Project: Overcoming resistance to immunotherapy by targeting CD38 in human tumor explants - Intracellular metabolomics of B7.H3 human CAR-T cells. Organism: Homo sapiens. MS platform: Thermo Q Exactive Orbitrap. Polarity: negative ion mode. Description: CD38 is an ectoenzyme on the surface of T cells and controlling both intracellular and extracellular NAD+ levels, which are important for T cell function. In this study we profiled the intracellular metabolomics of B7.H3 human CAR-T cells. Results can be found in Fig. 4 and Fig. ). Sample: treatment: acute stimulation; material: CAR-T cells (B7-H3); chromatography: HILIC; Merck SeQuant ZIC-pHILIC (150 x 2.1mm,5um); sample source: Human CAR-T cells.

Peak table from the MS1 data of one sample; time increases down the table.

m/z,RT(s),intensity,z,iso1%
369.198,845,8.8e5,1,11
237.124,845,7.3e5,-,-
96.977,845,6.3e5,-,-
235.078,845,5.3e5,1,6
289.020,845,5.2e5,1,14
333.046,845,5.1e5,-,-
205.094,845,4.7e5,-,-
156.078,845,3.1e5,-,-
301.050,845,2.9e5,-,-
294.179,845,2.7e5,-,-
235.953,845,2.3e5,-,-
347.216,845,2.0e5,-,-
391.179,845,2.0e5,-,-
174.962,845,1.5e5,-,-
231.014,846,1.1e6,1,8
379.206,846,4.8e5,-,-
155.947,846,2.8e5,-,-
239.140,846,2.0e5,-,-
236.105,846,1.8e5,-,-
187.071,846,1.7e5,-,-
138.093,847,6.1e5,-,-
174.954,847,5.9e5,-,-
178.059,847,5.6e5,-,-
313.930,847,2.9e5,-,-
156.944,847,1.9e5,-,-
173.957,849,9.5e5,-,-
233.924,849,3.1e5,-,-
182.109,849,2.2e5,-,-
174.101,849,2.1e5,-,-
234.921,850,2.0e5,-,-
94.993,851,2.9e5,-,-
245.087,851,1.6e5,-,-
133.014,857,1.8e5,-,-
259.009,861,5.2e5,1,11
187.024,861,2.0e5,-,-
358.041,863,2.2e5,1,17
95.980,871,8.5e5,-,-
173.009,871,5.7e5,1,7
379.052,871,2.4e5,1,18
387.020,872,2.6e5,1,19
298.913,878,5.5e5,-,-
196.976,878,2.4e5,-,-
241.964,883,1.6e5,-,-
273.882,884,1.3e6,1,6
271.009,884,2.4e5,-,-
350.860,885,1.4e6,1,25
192.911,885,7.6e5,-,-
196.903,885,5.9e5,-,-
274.880,885,5.3e5,-,-
270.888,885,3.0e5,-,-
398.873,886,1.5e5,-,-
196.910,888,1.8e5,-,-
117.928,888,1.6e5,-,-
135.945,889,5.7e5,-,-
149.009,892,8.5e5,1,6
428.837,892,3.0e5,-,-
299.004,894,4.2e5,1,14
94.993,894,3.5e5,-,-
118.998,895,1.9e5,-,-
227.019,897,1.7e5,-,-
380.905,900,1.9e5,-,-
112.937,902,7.5e5,-,-
94.993,902,3.7e5,-,-
220.936,903,2.9e5,-,-
358.880,903,2.8e5,-,-
280.902,903,2.2e5,-,-
337.898,903,2.2e5,-,-
380.862,903,1.6e5,-,-
276.931,904,5.1e5,-,-
76.970,905,1.1e6,-,-
100.985,905,8.1e5,-,-
331.030,908,2.2e5,-,-
257.030,909,1.8e5,-,-
299.062,911,2.2e5,-,-
408.898,915,2.1e5,-,-
135.945,919,8.5e5,1,4
562.857,923,2.5e5,-,-
260.873,925,3.6e5,-,-
318.858,926,1.5e5,-,-
282.855,926,1.5e5,-,-
238.891,927,1.4e6,-,-
158.925,927,1.9e5,-,-
100.985,929,8.3e5,-,-
474.842,929,3.7e5,-,-
414.875,929,3.1e5,1,31
485.879,929,1.8e5,-,-
336.898,931,9.1e5,-,-
396.865,931,3.5e5,-,-
335.902,931,2.3e5,-,-
135.945,935,9.2e5,-,-
310.902,935,6.2e5,-,-
94.993,935,4.0e5,-,-
137.940,935,3.5e5,-,-
406.902,937,1.4e6,1,21
484.879,938,6.1e5,-,-
94.993,942,3.9e5,-,-
96.977,947,5.2e5,-,-
370.869,956,2.9e5,-,-
94.993,957,4.6e5,-,-
328.925,963,6.1e5,-,-
